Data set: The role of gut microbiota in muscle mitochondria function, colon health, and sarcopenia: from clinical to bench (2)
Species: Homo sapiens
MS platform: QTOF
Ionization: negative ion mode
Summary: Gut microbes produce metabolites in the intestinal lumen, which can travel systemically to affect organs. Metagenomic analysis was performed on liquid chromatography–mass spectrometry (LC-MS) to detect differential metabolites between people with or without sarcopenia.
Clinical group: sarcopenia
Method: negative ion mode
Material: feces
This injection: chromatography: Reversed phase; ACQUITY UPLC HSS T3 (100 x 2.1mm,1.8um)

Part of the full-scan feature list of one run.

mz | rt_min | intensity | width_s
278.990 | 4.41 | 1.9e4 | 3
150.002 | 4.41 | 1.8e3 | 3
187.098 | 4.42 | 3.0e4 | 2
245.139 | 4.42 | 6.0e3 | 3
174.997 | 4.42 | 4.4e3 | 3
343.212 | 4.42 | 2.0e3 | 13
125.097 | 4.42 | 2.7e3 | 3
337.176 | 4.45 | 7.6e3 | 3
261.161 | 4.45 | 6.8e3 | 3
329.102 | 4.45 | 5.2e3 | 3
289.071 | 4.45 | 4.4e3 | 3
287.056 | 4.45 | 4.3e3 | 3
305.150 | 4.45 | 3.8e3 | 3
285.113 | 4.45 | 3.1e3 | 3
373.153 | 4.45 | 2.1e3 | 3
401.123 | 4.45 | 1.6e3 | 5
241.123 | 4.45 | 1.6e3 | 3
241.050 | 4.46 | 2.7e3 | 7
487.236 | 4.47 | 2.6e3 | 3
271.061 | 4.47 | 1.5e3 | 3
312.144 | 4.48 | 2.2e3 | 6
269.045 | 4.48 | 1.8e3 | 5
235.139 | 4.49 | 5.2e3 | 3
121.029 | 4.50 | 2.4e3 | 3
609.327 | 4.51 | 1.5e3 | 5
337.176 | 4.52 | 4.1e3 | 3
191.071 | 4.52 | 1.6e3 | 3
261.161 | 4.53 | 4.7e3 | 3
305.150 | 4.53 | 2.7e3 | 3
219.845 | 4.56 | 5.7e3 | 24
259.816 | 4.56 | 1.5e3 | 24
197.808 | 4.59 | 8.2e3 | 25
255.822 | 4.59 | 4.3e3 | 23
159.102 | 4.60 | 4.4e3 | 23
257.819 | 4.60 | 4.3e3 | 24
321.181 | 4.60 | 2.0e3 | 6
349.176 | 4.60 | 1.6e3 | 7
295.886 | 4.60 | 1.4e3 | 4
91.056 | 4.61 | 1.1e5 | 3
271.191 | 4.61 | 1.9e3 | 2
329.102 | 4.61 | 1.8e3 | 3
217.048 | 4.61 | 1.5e3 | 5
317.150 | 4.61 | 7.4e3 | 3
135.045 | 4.61 | 3.5e3 | 3
293.079 | 4.61 | 2.5e3 | 2
220.022 | 4.61 | 1.5e3 | 3
245.139 | 4.62 | 2.2e3 | 4
422.136 | 4.65 | 1.8e3 | 4
386.160 | 4.66 | 1.2e4 | 4
461.159 | 4.67 | 2.0e3 | 3
389.124 | 4.68 | 3.5e3 | 3
449.156 | 4.68 | 3.4e3 | 5
591.317 | 4.71 | 1.1e4 | 5
654.312 | 4.71 | 1.9e3 | 5
593.335 | 4.72 | 3.7e5 | 5
656.329 | 4.72 | 7.9e4 | 4
691.300 | 4.72 | 9.4e3 | 6
549.343 | 4.72 | 4.1e3 | 4
243.124 | 4.73 | 1.1e4 | 3
629.309 | 4.73 | 5.6e3 | 6
199.098 | 4.74 | 2.1e3 | 4
678.309 | 4.74 | 1.5e3 | 8
257.129 | 4.75 | 3.0e3 | 3
317.150 | 4.75 | 2.2e3 | 3
623.343 | 4.77 | 1.2e4 | 4
686.339 | 4.77 | 2.2e3 | 6
319.166 | 4.81 | 4.5e4 | 3
382.161 | 4.81 | 1.1e4 | 3
61.989 | 4.81 | 6.2e3 | 10
913.504 | 4.81 | 2.2e3 | 3
384.176 | 4.81 | 1.9e3 | 3
355.142 | 4.81 | 1.8e3 | 3
259.182 | 4.81 | 2.6e3 | 4
387.107 | 4.87 | 2.6e3 | 6
229.086 | 4.88 | 4.8e3 | 3
517.149 | 4.88 | 1.7e3 | 5
376.103 | 4.89 | 2.2e4 | 4
313.108 | 4.89 | 1.0e4 | 3
349.084 | 4.89 | 4.0e3 | 4
193.087 | 4.92 | 1.7e3 | 3
331.121 | 4.93 | 2.8e3 | 4
273.077 | 4.98 | 2.1e4 | 3
201.113 | 4.98 | 1.9e4 | 3
318.061 | 4.99 | 1.5e3 | 4
544.275 | 4.99 | 1.5e3 | 3
481.280 | 5.00 | 3.8e3 | 3
412.139 | 5.03 | 2.0e3 | 3
229.087 | 5.06 | 6.0e4 | 3
274.072 | 5.06 | 9.1e3 | 3
389.928 | 5.06 | 5.7e3 | 3
265.063 | 5.06 | 2.8e3 | 3
289.108 | 5.06 | 2.4e3 | 3
162.839 | 5.06 | 4.4e3 | 136
164.836 | 5.06 | 1.5e3 | 103
479.264 | 5.07 | 2.6e3 | 3
193.087 | 5.08 | 4.4e4 | 3
305.081 | 5.15 | 3.1e4 | 3
141.868 | 5.15 | 1.5e3 | 58
447.204 | 5.16 | 1.5e3 | 3
115.077 | 5.19 | 2.3e3 | 3
255.822 | 5.21 | 4.8e3 | 47
219.845 | 5.22 | 6.2e3 | 47
385.168 | 5.22 | 2.3e3 | 4
221.843 | 5.24 | 3.7e3 | 47
407.279 | 5.28 | 1.9e3 | 3
343.212 | 5.28 | 1.8e3 | 3
188.072 | 5.30 | 3.6e3 | 3
199.805 | 5.30 | 4.2e3 | 183
195.811 | 5.31 | 7.9e3 | 178
127.077 | 5.31 | 2.9e3 | 3
171.103 | 5.31 | 2.1e3 | 42
115.077 | 5.32 | 2.2e5 | 3
197.079 | 5.32 | 2.5e3 | 3
273.066 | 5.32 | 2.3e3 | 2
149.061 | 5.35 | 2.2e5 | 3
173.118 | 5.35 | 6.3e3 | 27
273.076 | 5.35 | 2.4e3 | 3
231.063 | 5.35 | 2.4e3 | 3
445.189 | 5.38 | 2.4e3 | 3
257.082 | 5.39 | 2.7e3 | 3
213.091 | 5.39 | 1.4e3 | 3
343.212 | 5.41 | 4.0e3 | 3
327.087 | 5.45 | 2.9e3 | 3
229.087 | 5.47 | 3.7e3 | 3
160.842 | 5.48 | 4.7e3 | 131
251.128 | 5.48 | 1.6e3 | 3
285.113 | 5.50 | 4.0e3 | 3
305.186 | 5.52 | 1.8e3 | 3
387.201 | 5.52 | 1.4e3 | 4
174.997 | 5.53 | 2.0e3 | 3
385.168 | 5.56 | 4.1e3 | 3
215.129 | 5.62 | 4.8e3 | 3
345.227 | 5.65 | 2.7e3 | 3
170.997 | 5.65 | 2.4e3 | 4
369.173 | 5.65 | 1.6e3 | 4
259.816 | 5.65 | 1.6e3 | 47
403.269 | 5.67 | 4.8e3 | 6
466.265 | 5.67 | 1.4e3 | 5
257.819 | 5.68 | 4.8e3 | 47
204.100 | 5.75 | 2.7e4 | 3
407.279 | 5.75 | 3.7e3 | 4
227.129 | 5.76 | 4.4e3 | 4
242.176 | 5.80 | 4.6e3 | 3
485.220 | 5.84 | 2.8e3 | 4
383.152 | 5.84 | 2.3e3 | 4
421.977 | 5.84 | 1.4e3 | 3
360.109 | 5.85 | 4.3e4 | 3
297.113 | 5.85 | 2.4e4 | 3
333.089 | 5.85 | 1.1e4 | 3
61.989 | 5.85 | 6.8e3 | 6
411.105 | 5.85 | 4.0e3 | 3
457.953 | 5.85 | 1.7e3 | 3
197.808 | 5.86 | 8.6e3 | 181
407.279 | 5.86 | 3.0e3 | 4
329.233 | 5.88 | 8.1e3 | 4
151.077 | 5.88 | 1.8e3 | 3
301.201 | 5.99 | 2.3e3 | 4
464.300 | 6.01 | 1.9e3 | 3
257.082 | 6.02 | 1.5e3 | 3
185.118 | 6.04 | 2.0e3 | 46
229.145 | 6.05 | 4.6e4 | 3
211.133 | 6.05 | 1.8e3 | 3
251.126 | 6.05 | 1.5e3 | 3
354.008 | 6.05 | 1.4e3 | 3
187.134 | 6.08 | 5.8e3 | 31
161.036 | 6.18 | 1.4e4 | 4
213.092 | 6.19 | 6.9e3 | 3
229.144 | 6.19 | 2.1e3 | 3
129.092 | 6.22 | 1.2e5 | 3
211.095 | 6.22 | 2.3e3 | 3
413.199 | 6.22 | 1.5e3 | 4
287.081 | 6.22 | 1.5e3 | 3
487.236 | 6.23 | 1.7e3 | 4
249.015 | 6.24 | 1.6e3 | 4
551.303 | 6.28 | 3.4e3 | 10
405.263 | 6.32 | 1.8e3 | 4
367.157 | 6.41 | 4.6e3 | 4
471.241 | 6.44 | 3.3e3 | 4
589.301 | 6.49 | 2.2e3 | 4
329.232 | 6.51 | 2.1e3 | 4
551.303 | 6.53 | 3.3e3 | 6
411.184 | 6.55 | 1.8e3 | 4
143.108 | 6.57 | 1.7e3 | 38
401.301 | 6.58 | 5.6e3 | 3
377.257 | 6.58 | 2.9e3 | 3
404.276 | 6.59 | 3.9e3 | 3
484.302 | 6.63 | 2.2e4 | 3
457.282 | 6.63 | 4.0e3 | 3
239.060 | 6.68 | 8.7e3 | 3
223.028 | 6.68 | 7.3e3 | 3
497.346 | 6.68 | 1.4e3 | 3
407.279 | 6.70 | 1.6e3 | 3
327.217 | 6.71 | 1.4e3 | 3
201.149 | 6.73 | 6.4e3 | 32
199.133 | 6.73 | 1.9e3 | 49
219.977 | 6.75 | 2.4e3 | 175
243.899 | 6.80 | 2.3e3 | 48
469.225 | 6.84 | 3.9e3 | 9
227.129 | 6.86 | 1.6e3 | 3
209.949 | 6.87 | 4.3e3 | 60
